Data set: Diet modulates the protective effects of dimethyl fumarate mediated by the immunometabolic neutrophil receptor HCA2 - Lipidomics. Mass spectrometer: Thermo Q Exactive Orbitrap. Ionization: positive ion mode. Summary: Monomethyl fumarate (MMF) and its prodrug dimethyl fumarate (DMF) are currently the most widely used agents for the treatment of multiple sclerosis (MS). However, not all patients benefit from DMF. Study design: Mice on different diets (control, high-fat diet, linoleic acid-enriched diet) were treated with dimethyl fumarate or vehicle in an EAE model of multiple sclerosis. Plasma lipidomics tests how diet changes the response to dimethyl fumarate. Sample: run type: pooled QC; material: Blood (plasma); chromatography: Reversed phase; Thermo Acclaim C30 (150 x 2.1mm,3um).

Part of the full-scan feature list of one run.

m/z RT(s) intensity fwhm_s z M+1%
617.512 1163 3.8e5 11 - -
1826.441 1166 1.2e7 11 1 133
1020.799 1166 1.2e7 13 1 73
597.487 1166 1.0e7 14 1 44
1425.390 1166 9.9e6 8 1 103
1871.503 1166 7.8e6 8 1 132
847.677 1166 7.3e6 29 - -
877.727 1166 7.3e6 19 1 60
1424.388 1166 6.2e6 11 - -
647.502 1166 5.6e6 13 1 41
1821.487 1166 5.2e6 11 1 134
985.794 1166 4.6e6 11 - -
1775.414 1166 2.5e6 19 - -
880.738 1166 2.1e6 19 1 57
890.781 1166 1.7e6 22 1 75
1292.401 1166 1.7e6 14 1 62
956.766 1166 1.6e6 13 1 68
961.936 1166 1.4e6 11 - -
982.785 1166 1.1e6 16 - -
1795.474 1166 8.7e5 11 1 129
864.764 1166 6.2e5 16 - -
1769.457 1166 5.1e5 11 - -
965.696 1168 1.4e7 13 1 66
986.789 1168 8.2e6 13 1 65
928.746 1168 7.8e6 11 1 35
1017.712 1168 3.5e6 11 1 78
882.777 1168 2.3e6 11 1 57
1153.685 1168 2.0e6 14 - -
830.722 1168 1.6e6 30 1 75
1748.394 1168 1.6e6 27 1 155
1927.474 1168 1.5e6 8 - -
1291.404 1168 1.3e6 11 - -
1015.713 1168 6.9e5 16 - -
1008.686 1168 6.6e5 14 - -
825.695 1168 5.9e5 24 - -
759.572 1168 5.2e5 37 - -
999.739 1171 1.1e7 16 1 68
1672.364 1171 1.0e7 11 1 108
1693.425 1171 5.7e6 8 1 92
860.733 1171 1.8e6 14 - -
886.748 1171 1.4e6 24 - -
595.471 1171 9.3e5 22 - -
1074.901 1171 5.1e5 14 - -
1523.313 1174 1.0e7 8 - -
1622.349 1174 8.4e6 14 1 121
761.605 1174 5.9e6 11 1 50
1618.400 1174 3.7e6 11 - -
369.351 1174 3.5e6 16 1 33
1596.332 1174 3.3e6 11 1 100
788.621 1174 3.2e6 11 1 47
1724.390 1174 2.7e6 19 1 93
808.713 1174 2.0e6 11 - -
1722.376 1174 1.3e6 8 - -
852.714 1174 1.3e6 16 - -
1720.443 1174 1.1e6 19 - -
1647.354 1174 8.6e5 14 - -
949.593 1174 7.8e5 14 - -
872.752 1174 7.4e5 14 - -
899.762 1174 4.9e5 27 - -
439.377 1176 8.9e6 11 1 36
577.518 1176 5.8e6 14 1 37
781.702 1176 3.2e6 11 1 54
740.622 1176 2.8e6 11 - -
938.779 1176 1.3e6 27 - -
628.373 1176 4.7e5 16 - -
1572.334 1179 1.2e7 14 1 101
1541.363 1179 9.9e6 14 1 104
856.738 1179 8.8e6 16 1 56
1567.378 1179 6.0e6 11 1 133
1643.411 1179 4.4e6 14 1 106
1669.424 1179 3.8e6 14 1 106
706.613 1179 1.6e6 22 1 42
792.646 1179 1.4e6 11 - -
911.711 1179 1.4e6 11 - -
711.568 1179 1.0e6 19 - -
775.679 1179 1.0e6 11 - -
834.731 1179 9.7e5 11 - -
1848.503 1179 8.5e5 22 - -
1073.897 1179 7.3e5 16 - -
836.732 1179 4.7e5 22 - -
1700.394 1182 1.1e7 11 1 100
932.768 1182 1.0e7 16 1 59
602.522 1182 1.0e7 11 - -
1726.409 1182 9.4e6 14 1 107
1598.349 1182 8.9e6 11 1 122
906.753 1182 7.8e6 14 1 68
904.746 1182 7.6e6 14 - -
1624.362 1182 7.5e6 22 1 111
941.698 1182 6.0e6 16 1 68
801.696 1182 5.1e6 11 - -
1721.457 1182 4.4e6 14 - -
1695.438 1182 4.3e6 19 1 112
1593.395 1182 4.3e6 11 1 111
962.791 1182 3.6e6 16 1 62
1619.407 1182 3.4e6 19 1 116
1776.425 1182 3.2e6 11 1 142
958.785 1182 3.0e6 27 1 75
961.796 1182 2.6e6 14 - -
1772.476 1182 2.6e6 11 - -
970.682 1182 2.4e6 11 - -
